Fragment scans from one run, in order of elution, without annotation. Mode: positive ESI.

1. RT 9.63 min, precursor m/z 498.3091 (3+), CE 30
{103.039 54% / 109.057 6% / 117.091 7% / 124.081 12% / 129.054 7% / 131.070 16% / 133.086 100% / 134.089 6% / 146.094 6% / 147.065 15% / 153.083 8% / 155.099 9% / 168.107 4% / 175.096 14% / 177.112 51% / 178.115 4% / 191.092 7% / 199.125 16% / 219.122 4% / 221.138 23% / 221.639 6% / 229.652 10% / 235.117 4% / 236.642 4% / 243.152 7% / 251.665 9% / 258.654 5% / 265.165 6% / 270.839 5% / 273.677 5% / 283.174 6% / 285.516 4% / 480.956 14% / 481.291 9% / 486.632 8% / 486.963 9%}

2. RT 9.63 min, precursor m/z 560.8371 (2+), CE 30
{80.055 6% / 87.044 20% / 89.060 100% / 102.067 9% / 117.055 6% / 117.091 6% / 124.081 5% / 131.070 5% / 133.086 66% / 146.093 4% / 177.112 27% / 199.126 10% / 205.107 9% / 207.639 4% / 221.138 18% / 229.652 5% / 243.152 6% / 243.651 4% / 251.664 4% / 283.175 4% / 546.838 4% / 828.510 3%}

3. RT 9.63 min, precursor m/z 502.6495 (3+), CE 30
{117.091 6% / 124.080 12% / 131.070 7% / 133.086 100% / 134.089 6% / 146.094 6% / 155.099 10% / 164.104 3% / 177.112 48% / 199.125 18% / 199.627 3% / 207.638 6% / 221.138 34% / 221.640 3% / 229.652 7% / 239.149 3% / 243.151 15% / 243.653 3% / 251.665 9% / 265.164 8% / 270.840 3% / 273.677 4% / 283.175 6% / 309.190 4% / 496.973 3% / 723.439 3%}

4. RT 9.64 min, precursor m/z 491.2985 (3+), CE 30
{102.067 31% / 102.569 4% / 117.091 4% / 124.081 16% / 124.582 3% / 131.070 6% / 133.086 100% / 134.089 5% / 146.094 10% / 155.099 21% / 164.104 8% / 168.106 6% / 175.097 4% / 177.112 60% / 177.614 5% / 178.115 4% / 199.125 23% / 199.627 4% / 221.138 22% / 239.149 4% / 243.151 7% / 265.164 4% / 283.175 7% / 327.202 4%}

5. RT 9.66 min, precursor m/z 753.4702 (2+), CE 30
{113.060 5% / 117.091 10% / 124.080 7% / 131.070 9% / 133.086 100% / 146.094 4% / 155.099 3% / 175.097 6% / 177.112 43% / 199.125 6% / 207.639 7% / 221.138 20% / 229.652 9% / 243.151 6% / 251.665 13% / 265.164 6% / 273.678 8% / 283.175 5% / 295.692 5% / 309.191 3% / 327.202 4% / 736.447 7% / 744.958 39% / 745.459 27% / 745.963 7% / 753.471 79% / 1004.615 4% / 1048.645 4% / 1092.675 5% / 1136.692 5% / 1180.721 4% / 1224.763 6% / 1268.781 4%}

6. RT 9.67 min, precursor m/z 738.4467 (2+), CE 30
{102.068 9% / 103.039 69% / 113.060 6% / 117.091 8% / 124.081 5% / 129.055 4% / 131.070 14% / 133.086 100% / 146.094 4% / 147.066 12% / 175.097 7% / 177.112 32% / 178.116 3% / 191.092 4% / 193.050 3% / 199.125 6% / 219.123 3% / 221.138 12% / 229.652 8% / 235.118 4% / 243.151 4% / 251.665 8% / 273.678 5% / 327.204 3% / 719.763 3% / 720.925 12% / 721.430 11% / 721.932 3% / 729.935 19% / 730.435 14% / 738.448 87% / 1150.685 4%}

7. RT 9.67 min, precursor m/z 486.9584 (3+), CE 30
{102.067 21% / 103.039 59% / 103.075 4% / 109.057 6% / 111.073 3% / 113.060 3% / 117.091 6% / 124.081 14% / 129.054 7% / 131.070 13% / 133.086 100% / 134.089 5% / 146.094 8% / 147.065 6% / 153.084 3% / 155.099 13% / 164.105 5% / 168.107 6% / 175.097 9% / 177.112 53% / 178.115 4% / 184.101 4% / 191.091 5% / 199.125 21% / 199.626 4% / 207.638 6% / 221.138 34% / 221.640 5% / 228.128 3% / 229.652 5% / 235.118 4% / 243.151 13% / 250.142 4% / 251.666 4% / 265.164 10% / 283.175 5%}

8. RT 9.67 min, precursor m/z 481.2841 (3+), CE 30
{102.068 28% / 103.039 41% / 103.075 3% / 109.057 12% / 117.091 8% / 124.081 20% / 129.054 14% / 131.070 17% / 133.086 100% / 134.089 4% / 146.094 11% / 153.083 8% / 155.099 11% / 164.105 7% / 168.107 9% / 175.096 10% / 177.112 54% / 180.102 5% / 184.101 4% / 191.091 4% / 197.109 3% / 199.125 19% / 219.122 6% / 221.138 31% / 235.117 4% / 239.148 3% / 243.151 10% / 265.164 3% / 283.175 7% / 371.226 3%}

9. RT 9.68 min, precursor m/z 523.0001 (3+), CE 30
{117.091 5% / 124.081 11% / 131.070 6% / 133.086 100% / 134.089 5% / 146.093 4% / 155.099 12% / 164.104 4% / 175.096 5% / 177.112 40% / 199.125 15% / 207.638 6% / 221.138 27% / 221.641 5% / 229.652 9% / 239.149 3% / 243.151 11% / 243.653 4% / 251.665 8% / 256.165 3% / 265.166 8% / 270.840 4% / 273.677 6% / 283.174 5% / 285.515 5% / 353.217 4% / 496.975 4% / 497.310 4% / 511.650 9% / 517.327 5% / 517.660 4% / 635.389 3% / 679.417 4% / 696.435 4% / 740.465 3% / 784.490 3%}

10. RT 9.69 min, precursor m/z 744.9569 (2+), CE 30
{103.039 6% / 113.060 4% / 117.091 7% / 131.070 9% / 133.086 100% / 146.094 4% / 155.099 3% / 175.096 5% / 177.112 38% / 199.125 10% / 207.639 8% / 221.139 22% / 229.652 12% / 243.152 10% / 251.664 13% / 265.164 7% / 273.678 5% / 283.175 5% / 295.691 3% / 327.202 4% / 353.217 5% / 397.244 3% / 727.917 3% / 744.957 5% / 1004.615 3% / 1136.688 6% / 1180.705 3% / 1224.733 4%}

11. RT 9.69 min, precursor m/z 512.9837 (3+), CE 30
{109.057 5% / 117.091 6% / 124.081 14% / 129.054 9% / 131.070 17% / 133.086 100% / 134.089 9% / 146.094 6% / 147.065 11% / 153.083 4% / 155.099 8% / 164.104 4% / 175.096 8% / 177.112 43% / 178.115 5% / 191.091 11% / 199.125 13% / 199.627 4% / 207.639 4% / 219.122 5% / 221.138 22% / 229.652 8% / 235.117 4% / 236.641 4% / 239.149 3% / 243.152 9% / 251.664 7% / 258.654 4% / 273.678 4% / 283.175 4% / 300.191 5% / 309.191 4% / 495.630 12% / 495.965 11% / 501.305 10% / 501.640 10%}

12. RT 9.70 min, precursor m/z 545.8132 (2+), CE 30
{80.055 5% / 87.044 51% / 89.060 100% / 97.424 5% / 102.068 5% / 103.039 29% / 103.075 5% / 107.070 4% / 117.054 5% / 117.091 6% / 124.080 4% / 131.070 8% / 133.086 61% / 147.065 4% / 175.097 4% / 177.112 24% / 199.125 6% / 207.638 4% / 219.086 4% / 221.138 15% / 229.651 4% / 243.151 5% / 243.651 4% / 251.665 3% / 265.166 3%}

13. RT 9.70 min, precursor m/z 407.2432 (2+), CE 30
{73.029 100% / 74.032 3% / 87.044 5% / 89.060 32% / 117.055 3% / 133.086 18% / 177.112 7% / 205.107 5% / 362.222 18% / 362.723 5% / 370.735 5% / 796.453 7%}

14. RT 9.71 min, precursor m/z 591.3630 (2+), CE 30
{87.046 10% / 89.056 13% / 89.062 48% / 102.070 4% / 117.093 4% / 131.073 3% / 133.088 38% / 177.112 15% / 205.107 6% / 207.638 3% / 221.138 7% / 229.651 4% / 243.151 4% / 243.649 4% / 251.664 5% / 273.678 3% / 343.165 100% / 344.168 10% / 466.234 7% / 467.238 3% / 568.853 8% / 569.355 4% / 582.852 10% / 583.354 3%}

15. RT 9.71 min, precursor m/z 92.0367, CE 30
{52.019 68% / 67.955 100% / 67.959 75% / 89.002 34%}

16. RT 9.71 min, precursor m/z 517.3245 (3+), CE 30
{117.091 5% / 124.080 14% / 131.070 9% / 133.086 100% / 134.089 6% / 146.093 5% / 155.099 9% / 164.104 4% / 175.097 6% / 177.112 49% / 178.115 3% / 199.125 21% / 199.627 3% / 207.638 6% / 221.138 33% / 221.640 6% / 229.652 10% / 239.149 4% / 243.151 14% / 243.654 3% / 251.665 11% / 265.165 9% / 270.840 4% / 273.677 6% / 283.175 5% / 285.516 3% / 309.191 5% / 327.201 4% / 353.216 4% / 511.649 3% / 679.415 4% / 753.469 3%}

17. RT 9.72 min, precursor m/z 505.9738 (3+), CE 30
{117.091 4% / 124.081 20% / 131.070 6% / 133.086 100% / 134.089 4% / 146.094 14% / 155.099 19% / 164.104 6% / 168.107 5% / 175.097 5% / 177.112 56% / 177.614 5% / 199.125 27% / 199.627 4% / 221.138 29% / 221.640 5% / 239.149 4% / 243.152 11% / 251.092 6% / 265.164 4% / 283.175 7% / 327.201 3%}

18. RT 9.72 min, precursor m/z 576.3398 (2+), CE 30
{80.055 4% / 87.044 63% / 89.060 100% / 90.063 3% / 97.425 11% / 102.068 7% / 103.039 62% / 103.075 3% / 109.057 4% / 113.060 3% / 117.055 6% / 117.091 9% / 124.081 5% / 129.055 5% / 130.086 4% / 131.070 12% / 133.086 59% / 147.065 16% / 175.097 6% / 177.112 19% / 191.091 10% / 205.108 13% / 221.138 6% / 221.637 4% / 229.652 7% / 236.641 4% / 243.150 3% / 243.650 16% / 251.664 4% / 265.662 11% / 544.825 5% / 553.831 8% / 558.822 28% / 559.325 9% / 567.827 4% / 576.341 72%}

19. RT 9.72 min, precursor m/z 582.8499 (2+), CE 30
{87.044 20% / 89.060 100% / 97.426 5% / 102.068 7% / 117.054 5% / 117.091 8% / 124.080 4% / 130.087 3% / 131.070 5% / 133.086 71% / 155.098 4% / 175.096 3% / 177.112 28% / 199.125 11% / 205.107 11% / 207.639 3% / 221.139 16% / 229.650 7% / 243.151 8% / 251.665 6% / 265.165 3% / 560.339 3%}

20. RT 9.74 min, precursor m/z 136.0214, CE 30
{50.598 14% / 97.425 100% / 136.022 69%}

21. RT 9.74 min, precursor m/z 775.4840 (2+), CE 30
{117.091 8% / 124.081 8% / 131.070 7% / 133.086 100% / 134.089 5% / 146.094 4% / 155.099 5% / 175.096 6% / 177.112 41% / 199.126 5% / 207.638 4% / 221.139 15% / 229.652 11% / 243.152 8% / 251.665 11% / 265.165 5% / 273.678 7% / 283.175 5% / 295.691 4% / 327.202 3% / 353.217 3% / 758.457 3% / 766.971 38% / 767.474 27% / 767.974 7% / 775.486 80% / 916.574 3% / 1092.677 3% / 1180.735 5% / 1224.759 3% / 1268.781 4% / 1312.799 3%}

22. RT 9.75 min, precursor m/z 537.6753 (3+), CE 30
{117.091 6% / 124.081 10% / 131.070 6% / 133.086 100% / 134.089 5% / 146.094 7% / 155.099 7% / 164.105 4% / 175.096 5% / 177.112 48% / 199.125 18% / 199.627 4% / 207.639 6% / 221.139 28% / 221.641 6% / 229.652 13% / 243.152 14% / 251.665 11% / 265.165 7% / 273.678 8% / 283.176 5% / 285.516 6% / 295.691 4% / 309.192 4% / 353.217 4% / 511.650 6% / 526.328 8% / 526.659 4% / 532.001 10% / 532.335 8% / 635.387 4% / 679.412 4% / 687.435 4% / 723.442 3% / 740.467 4% / 828.515 4%}

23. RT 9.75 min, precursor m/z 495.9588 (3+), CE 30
{103.039 41% / 103.075 3% / 109.057 6% / 113.060 4% / 117.091 7% / 124.081 19% / 129.054 9% / 131.070 15% / 133.086 100% / 134.089 5% / 146.094 9% / 147.065 4% / 153.083 5% / 155.099 17% / 164.105 5% / 168.107 6% / 175.097 8% / 177.112 55% / 177.614 4% / 178.115 4% / 184.102 3% / 191.092 3% / 197.109 3% / 199.126 19% / 206.115 3% / 219.122 6% / 221.138 29% / 228.127 3% / 235.117 4% / 243.152 8% / 265.164 5% / 283.176 8% / 327.200 4%}

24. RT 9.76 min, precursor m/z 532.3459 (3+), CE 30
{113.059 4% / 117.091 6% / 124.081 9% / 131.070 7% / 133.086 100% / 134.089 4% / 146.094 4% / 155.099 11% / 155.601 4% / 164.105 3% / 175.097 5% / 177.112 44% / 178.115 3% / 199.125 17% / 199.627 4% / 207.639 6% / 219.124 3% / 221.139 30% / 221.639 4% / 229.652 9% / 230.154 4% / 243.151 12% / 243.653 5% / 251.665 9% / 265.165 10% / 273.678 6% / 283.175 6% / 295.692 3% / 309.191 3% / 327.203 4% / 526.324 3% / 766.970 6% / 767.473 5% / 775.483 17% / 775.990 10%}

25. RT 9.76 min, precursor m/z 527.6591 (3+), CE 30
{109.057 6% / 117.091 7% / 124.081 11% / 129.054 8% / 131.070 15% / 133.086 100% / 134.089 10% / 147.066 11% / 153.084 4% / 155.099 9% / 175.097 10% / 177.112 47% / 178.116 4% / 191.091 7% / 197.110 5% / 199.125 11% / 207.639 4% / 221.139 28% / 221.640 5% / 229.653 7% / 239.148 5% / 243.151 7% / 243.653 5% / 251.665 5% / 258.655 7% / 265.165 7% / 273.678 7% / 283.175 5% / 285.515 4% / 397.243 4% / 510.306 7% / 510.644 6% / 515.980 8% / 516.314 13% / 516.650 8% / 522.323 5%}

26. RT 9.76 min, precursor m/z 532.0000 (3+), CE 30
{117.091 6% / 124.081 12% / 131.070 8% / 133.086 100% / 134.089 4% / 146.094 6% / 155.099 10% / 164.105 6% / 175.097 5% / 177.112 49% / 199.125 17% / 199.628 4% / 207.639 4% / 221.139 27% / 221.641 5% / 229.652 12% / 243.152 14% / 251.664 9% / 265.164 7% / 273.678 5% / 283.175 6% / 295.691 5% / 309.191 3% / 327.201 4% / 353.217 3% / 635.391 3% / 766.974 9% / 767.470 6% / 775.483 13% / 775.987 4% / 784.489 4%}

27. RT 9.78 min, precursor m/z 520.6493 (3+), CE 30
{111.073 3% / 117.091 6% / 124.081 18% / 131.070 7% / 133.086 100% / 134.090 5% / 146.094 9% / 155.099 20% / 164.104 7% / 168.107 5% / 175.097 6% / 177.112 58% / 178.115 4% / 199.125 26% / 199.628 4% / 221.139 26% / 221.640 3% / 239.149 5% / 243.152 7% / 265.164 4% / 283.175 9% / 327.202 4%}

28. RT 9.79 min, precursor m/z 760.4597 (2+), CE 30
{111.073 3% / 113.060 4% / 117.091 8% / 124.081 6% / 131.070 12% / 133.086 87% / 134.089 4% / 146.095 4% / 147.066 9% / 155.099 3% / 163.096 3% / 175.097 7% / 177.112 31% / 191.092 4% / 199.125 5% / 207.124 3% / 207.639 5% / 221.139 10% / 229.652 7% / 235.118 6% / 236.642 5% / 243.152 5% / 251.665 10% / 258.656 6% / 265.167 3% / 273.678 5% / 280.668 4% / 283.176 3% / 309.191 3% / 751.949 31% / 752.449 23% / 752.957 5% / 760.462 100% / 1106.646 3% / 1194.684 4% / 1282.760 3%}

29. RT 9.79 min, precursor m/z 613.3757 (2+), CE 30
{87.044 23% / 89.060 100% / 90.063 4% / 97.424 4% / 102.067 11% / 117.055 4% / 117.091 7% / 124.081 6% / 131.070 5% / 133.086 64% / 161.081 3% / 177.112 23% / 199.126 4% / 205.107 11% / 207.638 5% / 221.139 13% / 229.651 10% / 243.151 5% / 243.649 6% / 249.133 3% / 251.665 8% / 265.164 3% / 265.663 5% / 273.678 6% / 283.176 4% / 582.355 4% / 590.867 12% / 591.371 4% / 604.868 15% / 605.364 7% / 613.380 34% / 872.543 3% / 916.575 3%}

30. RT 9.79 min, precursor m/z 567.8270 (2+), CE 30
{80.055 8% / 87.044 43% / 89.060 100% / 102.067 5% / 103.039 45% / 103.075 5% / 107.070 6% / 109.057 3% / 117.091 6% / 131.071 12% / 133.086 70% / 147.065 5% / 153.084 3% / 161.081 3% / 163.096 4% / 175.096 6% / 177.112 25% / 191.092 5% / 199.125 12% / 205.106 8% / 207.639 3% / 219.085 6% / 219.122 3% / 221.139 19% / 229.652 6% / 235.117 4% / 239.149 3% / 243.151 8% / 243.650 5% / 250.142 3% / 265.164 3% / 397.246 3% / 898.753 3%}

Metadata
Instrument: Thermo Scientific Q Exactive Plus
